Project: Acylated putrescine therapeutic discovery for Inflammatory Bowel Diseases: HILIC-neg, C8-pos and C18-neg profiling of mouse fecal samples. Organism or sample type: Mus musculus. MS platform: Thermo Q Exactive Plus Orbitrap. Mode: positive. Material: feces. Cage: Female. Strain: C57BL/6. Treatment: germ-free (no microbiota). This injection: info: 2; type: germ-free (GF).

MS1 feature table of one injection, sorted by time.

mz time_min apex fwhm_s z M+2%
441.320 4.55 5.7e5 7 - -
527.366 4.55 4.6e5 6 2 -
584.378 4.55 3.2e5 8 1 -
549.379 4.55 3.1e5 6 1 -
312.325 4.55 1.8e6 8 1 -
502.316 4.55 1.0e6 4 1 7
637.931 4.55 5.2e5 5 2 -
360.362 4.55 4.1e5 3 - -
854.582 4.55 3.7e5 4 1 17
390.297 4.55 6.1e5 6 1 -
596.415 4.56 1.2e6 4 1 9
577.373 4.56 4.9e5 5 1 -
436.308 4.56 4.3e5 4 2 -
237.163 4.56 3.8e5 5 - -
480.334 4.56 3.1e5 4 - -
722.504 4.56 1.5e6 4 1 10
766.530 4.56 1.0e6 4 1 16
368.315 4.56 7.7e5 7 1 -
637.429 4.56 7.3e5 6 - -
810.556 4.56 6.1e5 4 1 -
701.370 4.56 5.2e5 3 1 -
696.415 4.56 3.4e5 3 1 -
591.429 4.57 1.7e6 8 - -
328.320 4.59 9.7e5 5 1 -
330.300 4.59 1.1e6 5 1 -
309.240 4.59 3.4e5 7 - -
538.316 4.60 1.5e6 8 1 5
482.323 4.60 8.1e5 3 1 -
660.941 4.60 7.1e5 5 2 -
652.454 4.61 4.7e5 5 1 -
564.402 4.63 1.6e6 5 2 -
251.046 4.63 1.4e6 5 1 -
630.441 4.63 9.0e5 5 2 -
498.864 4.63 5.6e5 6 2 -
652.955 4.63 3.4e5 4 2 -
542.389 4.63 1.4e6 6 2 -
586.415 4.63 1.4e6 5 2 -
608.428 4.63 1.1e6 6 2 -
439.364 4.64 4.2e5 4 1 -
422.323 4.64 3.4e5 9 - -
346.331 4.64 4.0e5 3 1 -
498.363 4.65 1.0e6 7 - -
555.292 4.65 7.3e5 3 1 -
682.953 4.65 7.2e5 5 2 -
520.375 4.65 6.9e5 6 2 -
656.435 4.65 4.5e5 5 1 -
565.405 4.65 4.1e5 5 - -
269.247 4.65 5.1e5 8 - -
573.302 4.65 4.3e5 4 - -
409.342 4.66 4.2e5 5 - -
543.392 4.66 3.1e5 6 - -
437.221 4.66 3.4e5 4 - -
415.261 4.66 3.4e5 4 - -
396.290 4.67 1.8e6 3 - -
401.246 4.67 1.0e6 5 1 -
279.231 4.67 6.2e5 5 - -
243.210 4.67 1.2e6 3 1 -
735.496 4.67 1.0e6 3 1 -
410.306 4.67 9.9e5 3 1 -
419.256 4.67 4.7e5 4 - -
730.541 4.67 3.8e5 2 1 -
677.495 4.67 3.5e5 3 - -
346.275 4.67 7.4e5 3 1 -
392.227 4.67 6.3e5 5 - -
680.526 4.67 5.7e5 2 1 -
395.295 4.67 5.0e5 3 - -
543.324 4.67 4.0e5 3 - -
685.481 4.68 9.4e5 3 1 13
341.208 4.68 9.4e5 5 1 8
334.294 4.68 8.3e5 3 - -
360.291 4.68 4.7e5 4 1 -
229.216 4.68 3.8e5 3 - -
704.967 4.68 3.8e5 5 2 -
363.250 4.69 5.0e5 3 - -
568.340 4.69 4.9e5 3 - -
578.398 4.69 4.9e5 4 2 -
379.237 4.70 3.6e5 5 - -
359.315 4.70 3.6e5 57 - -
533.266 4.71 1.2e6 2 - -
666.451 4.71 9.9e5 6 - -
667.478 4.71 4.5e5 2 - -
341.268 4.71 3.7e5 3 - -
407.336 4.71 3.0e5 2 - -
859.531 4.71 1.6e6 3 1 19
809.515 4.71 1.5e6 2 1 -
1004.620 4.71 7.0e5 4 1 -
600.411 4.71 3.2e5 4 - -
338.341 4.71 4.5e5 55 - -
585.398 4.71 4.5e5 2 - -
516.386 4.71 3.9e5 5 - -
525.245 4.72 5.6e5 3 - -
426.357 4.72 8.5e5 5 - -
694.466 4.72 3.9e5 2 - -
546.323 4.73 8.8e5 8 1 -
623.453 4.73 5.7e5 2 - -
479.297 4.73 5.6e5 5 - -
1007.526 4.73 1.7e6 6 - -
689.960 4.73 7.9e5 5 - -
519.339 4.73 7.7e5 6 - -
527.384 4.73 6.0e5 2 - -
600.389 4.73 4.8e5 2 - -
574.374 4.74 1.1e6 5 - -
541.332 4.74 8.6e5 8 - -
1009.531 4.74 6.3e5 1 - -
1035.609 4.74 5.8e5 3 - -
427.360 4.74 4.5e5 3 - -
319.284 4.74 8.4e5 6 - -
283.262 4.74 5.4e5 8 - -
335.184 4.75 8.8e5 5 - -
690.462 4.75 7.2e5 5 - -
688.518 4.75 7.0e5 3 - -
644.493 4.75 6.2e5 4 - -
281.189 4.75 5.7e5 4 - -
395.220 4.75 5.5e5 5 - -
559.382 4.75 1.5e6 7 - -
1008.529 4.75 1.4e6 6 - -
999.537 4.75 1.2e6 4 1 -
503.269 4.75 1.0e6 5 - -
472.363 4.75 9.0e5 7 - -
839.565 4.75 7.5e5 2 - -
570.340 4.75 5.3e5 7 - -
333.169 4.75 1.2e6 3 - -
238.224 4.75 9.7e5 4 - -
275.258 4.75 7.7e5 6 - -
407.336 4.76 4.9e5 3 - -
247.132 4.76 4.7e5 5 - -
506.325 4.76 1.6e6 5 - -
346.295 4.76 1.4e6 5 1 -
585.398 4.76 7.9e5 3 - -
255.231 4.76 7.1e5 3 - -
838.563 4.77 1.5e6 3 - -
363.309 4.77 1.1e6 6 - -
428.337 4.77 1.1e6 6 - -
336.310 4.77 9.3e5 7 - -
1011.597 4.77 5.4e5 3 - -
600.389 4.77 3.7e5 3 - -
600.467 4.77 1.1e6 5 - -
363.196 4.77 8.4e5 3 - -
530.318 4.77 7.9e5 8 - -
569.241 4.77 6.4e5 4 - -
456.332 4.77 5.3e5 3 - -
616.439 4.77 4.6e5 4 - -
358.240 4.78 1.9e6 3 - -
510.289 4.78 6.2e5 8 - -
386.307 4.78 4.1e5 3 - -
458.348 4.79 4.6e5 2 - -
836.535 4.79 1.5e6 5 - -
569.339 4.79 1.4e6 4 - -
584.393 4.79 1.3e6 8 - -
659.461 4.79 8.0e5 5 2 -
879.589 4.79 6.8e5 2 - -
286.273 4.79 5.7e5 4 - -
359.243 4.79 5.0e5 2 - -
1008.596 4.79 3.5e5 3 - -
712.475 4.80 9.4e5 2 - -
304.284 4.80 3.2e5 9 - -
312.362 4.80 7.4e5 3 - -
681.475 4.80 5.4e5 3 2 -
568.341 4.80 3.9e5 3 - -
532.271 4.80 3.2e5 3 - -
527.384 4.80 7.1e5 6 2 -
399.358 4.80 5.6e5 7 - -
376.253 4.80 4.1e5 3 - -
593.423 4.81 1.9e6 5 2 -
637.449 4.81 1.4e6 4 2 -
615.436 4.81 1.3e6 5 2 -
293.210 4.81 4.4e5 2 - -
533.267 4.81 9.9e5 5 1 -
711.974 4.82 9.5e5 4 1 -
549.396 4.82 7.8e5 5 - -
367.224 4.82 4.2e5 4 - -
571.911 4.82 1.2e6 4 - -
325.234 4.83 3.8e5 3 - -
734.489 4.84 3.7e5 4 2 -
571.410 4.84 1.2e6 6 - -
980.621 4.84 7.7e5 5 - -
358.331 4.84 6.7e5 4 1 -
549.899 4.84 4.8e5 1 - -
237.074 4.85 7.8e5 5 - -
410.373 4.85 4.8e5 4 - -
733.987 4.85 4.1e5 5 - -
374.302 4.87 1.5e6 4 1 5
586.308 4.87 5.0e5 3 1 -
238.067 4.87 3.0e5 4 - -
449.153 4.87 3.7e5 5 1 -
580.291 4.87 3.4e5 5 1 -
314.341 4.88 8.8e5 4 1 -
296.219 4.88 6.1e5 7 - -
339.250 4.88 5.5e5 5 - -
347.274 4.88 4.3e5 3 - -
607.420 4.88 3.2e5 7 2 -
408.344 4.89 7.5e5 4 1 -
861.547 4.90 9.7e5 2 1 21
652.472 4.90 4.7e5 6 - -
403.262 4.90 8.2e5 4 1 -
674.485 4.90 4.2e5 4 2 -
585.408 4.90 3.9e5 6 2 -
696.500 4.90 3.0e5 6 1 -
376.318 4.91 7.8e5 6 1 -
695.471 4.91 8.1e5 6 2 -
